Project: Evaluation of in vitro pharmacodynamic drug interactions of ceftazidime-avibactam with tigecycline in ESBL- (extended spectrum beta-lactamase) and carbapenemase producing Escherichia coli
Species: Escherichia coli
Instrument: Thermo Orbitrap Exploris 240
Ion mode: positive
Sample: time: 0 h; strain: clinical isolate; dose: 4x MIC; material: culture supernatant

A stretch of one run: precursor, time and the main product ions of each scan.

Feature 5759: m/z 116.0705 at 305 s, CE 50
#Peak m/z	RA
70.065	100.0
116.071	20.7

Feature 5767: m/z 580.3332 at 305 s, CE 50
#Peak m/z	RA
70.065	100.0
83.857	3.8
94.584	3.2
120.271	3.5
129.752	3.9
228.402	11.2
228.434	11.5
263.139	17.0
427.884	4.5

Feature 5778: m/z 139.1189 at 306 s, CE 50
#Peak m/z	RA
44.049	3.3
46.064	5.3
47.053	17.0
74.086	4.1
92.110	100.0
139.119	2.8

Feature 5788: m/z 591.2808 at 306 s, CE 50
#Peak m/z	RA
70.065	100.0
95.875	26.7
183.092	30.3
231.132	44.9

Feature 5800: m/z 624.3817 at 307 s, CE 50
#Peak m/z	RA
70.065	97.5
195.113	100.0
254.161	72.9
286.966	25.6

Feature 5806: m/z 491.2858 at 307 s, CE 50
#Peak m/z	RA
57.753	16.2
70.065	75.6
103.055	17.6
134.767	19.4
172.361	16.4
228.424	100.0
284.601	15.9
367.772	21.5

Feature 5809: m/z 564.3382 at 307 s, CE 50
#Peak m/z	RA
70.065	100.0
82.990	16.6
214.901	19.4
394.247	19.9

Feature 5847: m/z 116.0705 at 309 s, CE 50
#Peak m/z	RA
70.065	100.0
116.071	22.5

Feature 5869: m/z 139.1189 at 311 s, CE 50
#Peak m/z	RA
44.049	3.5
46.064	3.1
47.053	15.6
74.087	10.3
92.110	100.0
139.121	3.0

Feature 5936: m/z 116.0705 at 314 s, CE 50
#Peak m/z	RA
70.065	100.0
116.070	23.6

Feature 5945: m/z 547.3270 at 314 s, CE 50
#Peak m/z	RA
70.065	94.3
72.080	44.8
86.096	100.0
90.015	41.1
116.070	95.1

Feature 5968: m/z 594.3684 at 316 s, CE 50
#Peak m/z	RA
84.080	37.8
89.918	29.6
91.054	67.2
120.082	37.4
175.087	39.9
200.101	25.6
259.145	86.7
260.148	50.1
272.089	26.2
276.171	100.0
277.174	46.7
344.286	30.6
362.382	25.4

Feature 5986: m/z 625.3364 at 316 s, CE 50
#Peak m/z	RA
70.065	100.0
84.081	45.7
91.054	61.0
259.145	70.9
276.171	83.1
288.141	28.4

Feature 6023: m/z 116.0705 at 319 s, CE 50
#Peak m/z	RA
70.065	100.0
116.071	22.6

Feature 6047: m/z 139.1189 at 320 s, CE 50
#Peak m/z	RA
44.049	3.8
47.053	12.8
74.087	16.4
92.110	100.0
139.120	2.6

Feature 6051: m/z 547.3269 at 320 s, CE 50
#Peak m/z	RA
70.065	69.2
72.081	45.1
86.097	78.8
104.027	31.9
116.070	74.6
120.081	34.1
216.102	41.2
448.214	100.0

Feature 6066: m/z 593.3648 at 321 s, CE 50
#Peak m/z	RA
84.081	48.5
91.054	52.8
93.946	25.7
120.082	63.2
257.869	31.9
259.144	68.8
276.171	100.0

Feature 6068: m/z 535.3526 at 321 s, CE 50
#Peak m/z	RA
70.065	40.9
72.081	100.0
81.870	25.9
138.059	31.5
159.113	76.1
160.116	44.7
168.007	26.2
269.946	26.0

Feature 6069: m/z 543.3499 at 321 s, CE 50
#Peak m/z	RA
70.065	78.2
84.081	28.6
100.861	25.8
125.071	34.2
209.129	100.0
226.154	76.8
280.936	28.3

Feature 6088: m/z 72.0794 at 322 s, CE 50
#Peak m/z	RA
55.054	100.0
57.057	14.1
72.081	91.1

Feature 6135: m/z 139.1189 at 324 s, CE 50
#Peak m/z	RA
44.049	2.4
47.053	12.9
74.087	17.1
92.110	100.0
139.119	2.9

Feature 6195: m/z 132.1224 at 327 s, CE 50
#Peak m/z	RA
44.049	9.2
69.070	16.5
86.096	100.0

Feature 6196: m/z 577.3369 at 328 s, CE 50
#Peak m/z	RA
72.081	69.0
86.060	63.6
120.081	59.3
127.086	42.3
171.077	47.0
173.128	54.2
211.145	100.0
228.170	86.9
560.134	39.8

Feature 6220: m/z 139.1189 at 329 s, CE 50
#Peak m/z	RA
44.049	3.2
47.053	10.1
74.087	17.4
92.110	100.0
139.119	2.3

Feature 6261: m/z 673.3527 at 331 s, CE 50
#Peak m/z	RA
92.899	87.2
137.906	100.0
437.466	90.2

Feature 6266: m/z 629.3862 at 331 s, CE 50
#Peak m/z	RA
70.065	50.2
96.809	15.4
103.216	18.5
117.214	20.4
224.936	19.2
228.418	100.0

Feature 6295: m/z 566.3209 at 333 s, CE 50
#Peak m/z	RA
70.065	62.3
72.081	100.0
76.914	48.7
86.096	79.3
329.099	50.2
491.180	53.2

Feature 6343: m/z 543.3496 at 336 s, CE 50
#Peak m/z	RA
70.065	100.0
209.129	75.5
226.155	67.0
229.818	29.1
396.397	32.6

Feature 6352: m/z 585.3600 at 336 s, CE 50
#Peak m/z	RA
70.065	88.3
84.081	44.0
86.097	36.8
102.054	38.1
125.071	70.4
209.129	91.6
226.156	100.0
425.492	36.5

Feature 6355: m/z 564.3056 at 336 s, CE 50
#Peak m/z	RA
70.065	100.0
72.081	46.0
79.084	33.3
116.070	31.9
148.058	32.3
224.058	32.7
267.118	33.9
